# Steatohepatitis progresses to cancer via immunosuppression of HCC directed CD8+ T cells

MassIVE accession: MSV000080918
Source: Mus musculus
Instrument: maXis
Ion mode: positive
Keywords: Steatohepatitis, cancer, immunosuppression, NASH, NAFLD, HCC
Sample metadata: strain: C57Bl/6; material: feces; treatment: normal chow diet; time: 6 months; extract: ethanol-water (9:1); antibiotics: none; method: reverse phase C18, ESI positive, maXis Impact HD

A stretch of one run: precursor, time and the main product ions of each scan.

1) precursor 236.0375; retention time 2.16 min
large [above 20% of base peak]: 86.097, 148.039, 162.053, 236.035. medium [5-20%]: 84.085, 120.924, 133.051, 134.056, 144.040, 163.057, 173.106, 173.134, 186.076, 187.975, 190.049, 191.028, 192.091, 200.013, 201.146, 205.992, 208.002, 210.041, 213.116, 217.098, 221.019, 223.019, 233.990.

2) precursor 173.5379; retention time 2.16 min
large [above 20% of base peak]: 113.963, 147.014, 148.038, 153.023, 161.012, 162.030, 170.016. medium [5-20%]: 94.069, 114.054, 121.065, 122.018, 126.089, 131.974, 138.056, 139.056, 140.957, 141.965, 149.042, 150.016, 151.025, 154.969, 156.016, 156.099, 157.106, 171.034, 172.036. small [below 5%]: 164.808.

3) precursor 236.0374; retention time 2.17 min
large [above 20% of base peak]: 162.054, 163.057, 212.015, 236.040. medium [5-20%]: 84.082, 111.060, 116.049, 125.067, 132.083, 148.038, 148.102, 175.033, 178.048, 189.191, 190.127, 192.033, 195.039, 199.979, 200.069, 202.129, 204.020, 207.022, 208.141, 209.982, 220.029, 221.101, 223.012, 228.250.

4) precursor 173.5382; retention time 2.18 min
large [above 20% of base peak]: 147.014, 148.038, 161.011, 162.029, 170.016. medium [5-20%]: 86.098, 102.945, 113.963, 116.970, 118.964, 124.963, 131.064, 132.100, 133.051, 137.139, 138.010, 139.995, 149.043, 150.015, 159.074, 161.996, 162.054, 163.027, 167.005, 171.040. small [below 5%]: 96.939, 132.004, 148.009.

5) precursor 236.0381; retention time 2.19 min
large [above 20% of base peak]: 134.059, 136.077, 162.055, 163.059, 190.051, 206.044, 208.002, 221.023, 236.037. medium [5-20%]: 84.080, 115.059, 116.067, 144.045, 146.057, 159.068, 174.069, 177.059, 189.004, 189.071, 189.131, 198.018, 204.985, 206.142, 209.960, 217.991, 218.051, 225.006, 228.046.

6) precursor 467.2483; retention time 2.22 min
large [above 20% of base peak]: 467.247. medium [5-20%]: 208.062, 465.190. small [below 5%]: 84.082, 127.035, 136.061, 170.075, 172.094, 175.108, 179.117, 180.064, 191.116, 213.165, 234.114, 239.108, 250.120, 253.122, 307.127, 308.045, 318.210, 381.240, 421.167, 447.224, 450.165, 464.183, 465.139, 465.295, 465.705.

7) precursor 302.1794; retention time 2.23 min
large [above 20% of base peak]: 104.052, 114.068, 116.068, 129.108, 132.099, 146.064, 148.114, 153.053, 154.120, 157.131, 159.066, 161.102, 176.102, 195.089, 201.124, 206.034, 221.959, 228.115, 232.141, 236.033, 242.094, 259.156, 276.004, 287.101, 300.119, 300.159, 300.193, 300.674.

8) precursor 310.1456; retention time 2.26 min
large [above 20% of base peak]: 146.026, 310.146. medium [5-20%]: 308.159. small [below 5%]: 136.071, 145.061, 150.056, 166.827, 177.063, 181.096, 183.087, 187.077, 195.114, 200.091, 230.106, 248.137, 248.244, 250.070, 257.163, 258.152, 260.119, 264.135, 265.100, 269.153, 272.765, 291.131, 308.078, 308.132, 308.194.

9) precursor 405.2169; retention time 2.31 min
large [above 20% of base peak]: 84.082, 132.083, 201.120, 403.178, 405.213. medium [5-20%]: 130.091, 133.087, 136.079, 144.104, 170.090, 179.074, 196.089, 211.187, 220.104, 230.137, 231.173, 242.110, 257.184, 274.100, 277.169, 288.127, 289.140, 304.202, 320.153, 348.179, 371.216, 387.124, 388.187.

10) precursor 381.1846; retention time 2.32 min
large [above 20% of base peak]: 199.051, 291.184, 324.650, 379.146, 379.202, 381.180. medium [5-20%]: 81.072, 86.097, 106.910, 128.070, 130.078, 132.072, 146.081, 165.068, 189.081, 190.069, 195.075, 212.028, 227.110, 236.097, 258.185, 271.115, 287.199, 291.129, 299.207, 327.728, 377.837, 378.734.

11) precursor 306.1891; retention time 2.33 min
large [above 20% of base peak]: 84.081, 86.097, 95.085, 116.065, 120.081, 127.042, 142.062, 147.084, 147.118, 169.097, 175.088, 205.097, 209.098, 212.108, 221.152, 225.054, 226.127, 228.153, 246.173, 259.116, 269.082, 270.172, 284.016, 285.174, 287.197, 294.040, 304.163, 304.189.

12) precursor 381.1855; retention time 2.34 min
large [above 20% of base peak]: 379.204, 381.181. medium [5-20%]: 84.083, 110.069, 122.079, 127.037, 141.025, 152.075, 156.073, 176.076, 177.101, 182.091, 183.153, 198.112, 211.070, 236.122, 237.084, 250.171, 253.151, 260.132, 263.084, 277.148, 296.111, 313.207, 322.224, 334.128, 362.114, 379.142.

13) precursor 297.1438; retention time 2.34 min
large [above 20% of base peak]: 116.067, 120.045, 120.079, 123.044, 125.060, 130.085, 146.101, 151.085, 162.097, 166.055, 201.067, 205.050, 214.101, 234.196, 251.176, 252.113, 253.086, 257.245, 259.049, 261.095, 263.106, 267.142, 278.105, 280.166, 287.056, 290.776, 295.182, 297.144.

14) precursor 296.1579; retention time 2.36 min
large [above 20% of base peak]: 136.039, 294.180, 296.159. medium [5-20%]: 79.891, 86.100, 116.077, 131.049, 138.056, 147.077, 152.055, 162.102, 171.121, 190.094, 210.111, 217.075, 219.146, 223.041, 223.094, 239.134, 249.126, 257.099, 259.083, 263.096, 277.129, 280.143, 284.091, 285.142, 294.150.

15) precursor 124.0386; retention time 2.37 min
large [above 20% of base peak]: 124.038. medium [5-20%]: 99.951.

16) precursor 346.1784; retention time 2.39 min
large [above 20% of base peak]: 156.076, 201.121, 254.084, 286.161, 328.159, 331.128, 344.192. medium [5-20%]: 120.080, 135.088, 143.116, 159.091, 180.078, 180.106, 181.082, 182.097, 182.123, 208.077, 215.105, 221.082, 225.236, 226.084, 229.152, 258.067, 267.060, 267.128, 285.121, 327.194, 335.212.

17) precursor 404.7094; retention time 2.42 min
large [above 20% of base peak]: 104.053, 118.087, 374.192, 404.707. medium [5-20%]: 195.075, 201.068, 217.155, 257.116, 289.137, 300.136, 346.168, 375.202, 381.700, 388.695, 392.198, 403.199. small [below 5%]: 134.060, 169.096, 180.067, 221.087, 228.131, 229.119, 239.098, 290.136, 317.129, 361.221, 382.208, 402.201.

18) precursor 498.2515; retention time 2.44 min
large [above 20% of base peak]: 128.071, 170.079, 188.091, 495.295, 496.300. medium [5-20%]: 100.076, 110.060, 146.082, 171.083, 214.048, 225.091, 253.086, 289.137, 342.166, 374.190, 404.709, 421.209, 466.268, 479.281, 498.252. small [below 5%]: 130.083, 134.059, 152.068, 221.092, 309.158, 405.210, 467.276, 478.260.

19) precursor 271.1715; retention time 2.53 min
large [above 20% of base peak]: 191.068, 271.170. medium [5-20%]: 107.048, 112.115, 129.139, 150.068, 155.116, 165.089, 189.129, 192.071, 229.201. small [below 5%]: 105.071, 124.119, 135.079, 206.117.

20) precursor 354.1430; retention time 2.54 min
large [above 20% of base peak]: 134.060, 150.057, 152.070, 207.077, 225.086, 226.086, 281.124, 293.128, 352.173, 354.144. medium [5-20%]: 86.098, 120.080, 130.067, 136.075, 159.090, 163.088, 180.104, 187.103, 188.060, 204.150, 205.093, 213.112, 266.035, 275.116, 298.071, 310.154, 311.157, 343.707.

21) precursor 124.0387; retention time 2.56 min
large [above 20% of base peak]: 124.039. medium [5-20%]: 115.997.

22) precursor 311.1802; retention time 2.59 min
large [above 20% of base peak]: 311.181. medium [5-20%]: 133.061, 169.113, 171.109, 194.118, 205.022, 206.095, 217.049, 235.072, 247.006, 248.133, 256.131, 263.158, 284.169, 288.185, 288.201, 288.686, 291.148, 293.175, 294.170, 295.163, 298.050, 309.131, 309.161. small [below 5%]: 175.147, 193.085, 218.170, 268.037.

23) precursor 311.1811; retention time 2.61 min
large [above 20% of base peak]: 311.181. medium [5-20%]: 136.061, 147.042, 260.123, 294.176, 309.176. small [below 5%]: 90.941, 101.023, 133.029, 151.112, 152.070, 152.087, 156.061, 163.125, 168.077, 168.109, 199.084, 202.108, 209.105, 226.161, 238.105, 253.108, 255.124, 263.102, 263.151, 287.156, 296.119, 309.127.

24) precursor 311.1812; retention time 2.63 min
large [above 20% of base peak]: 311.179. medium [5-20%]: 126.090, 149.064, 152.075, 163.118, 184.030, 221.100, 264.136, 274.173, 281.087, 309.073, 309.129, 309.159. small [below 5%]: 96.047, 104.045, 123.042, 141.104, 168.064, 186.106, 196.100, 200.106, 236.038, 236.073, 241.128, 243.057, 265.167, 266.171, 293.265.

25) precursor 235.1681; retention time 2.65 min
large [above 20% of base peak]: 235.165. medium [5-20%]: 91.059, 93.071, 97.068, 105.071, 111.082, 117.073, 119.087, 135.083, 135.114, 145.062, 145.091, 146.074, 149.058, 150.049, 155.094, 159.044, 163.107, 173.063, 176.149, 177.053, 178.078, 189.038, 192.945, 199.133, 212.049, 222.068, 224.102.

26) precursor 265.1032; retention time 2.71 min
large [above 20% of base peak]: 265.103. small [below 5%]: 84.086, 86.096, 93.071, 118.087, 124.076, 136.062, 138.062, 163.122, 173.062, 182.034, 182.083, 187.145, 188.070, 191.043, 199.060, 205.098, 206.042, 206.079, 214.042, 215.085, 219.151, 220.071, 224.781, 229.142, 237.068, 255.109, 258.127.

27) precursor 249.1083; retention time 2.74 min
large [above 20% of base peak]: 249.106. medium [5-20%]: 105.072, 111.080, 157.053, 183.120, 188.078, 205.095, 211.760, 213.040, 213.182, 217.152, 223.022, 225.065, 226.158, 227.109, 231.146, 233.150. small [below 5%]: 107.049, 109.061, 114.095, 148.113, 159.070, 159.114, 163.112, 195.138, 216.094, 232.131, 241.030.

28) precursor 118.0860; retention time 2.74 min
large [above 20% of base peak]: 118.086. medium [5-20%]: 116.985, 117.973, 118.054.

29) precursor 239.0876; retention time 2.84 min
large [above 20% of base peak]: 239.086. medium [5-20%]: 144.081, 150.128, 155.047, 156.999, 161.054, 164.105, 177.020, 177.068, 194.076, 200.029, 202.034, 203.079, 214.086, 215.137, 218.006, 218.109, 227.067. small [below 5%]: 84.083, 121.057, 128.068, 142.952, 187.100, 192.067, 197.126, 207.067, 220.148, 222.115.

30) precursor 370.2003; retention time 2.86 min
large [above 20% of base peak]: 282.111, 353.203, 368.215, 370.197. medium [5-20%]: 86.096, 111.057, 120.076, 138.093, 145.027, 147.119, 177.092, 190.093, 207.124, 225.156, 226.013, 265.020, 275.065, 277.117, 277.160, 325.212, 327.172, 333.838, 351.156, 351.187, 354.222, 362.131, 368.250, 368.408.
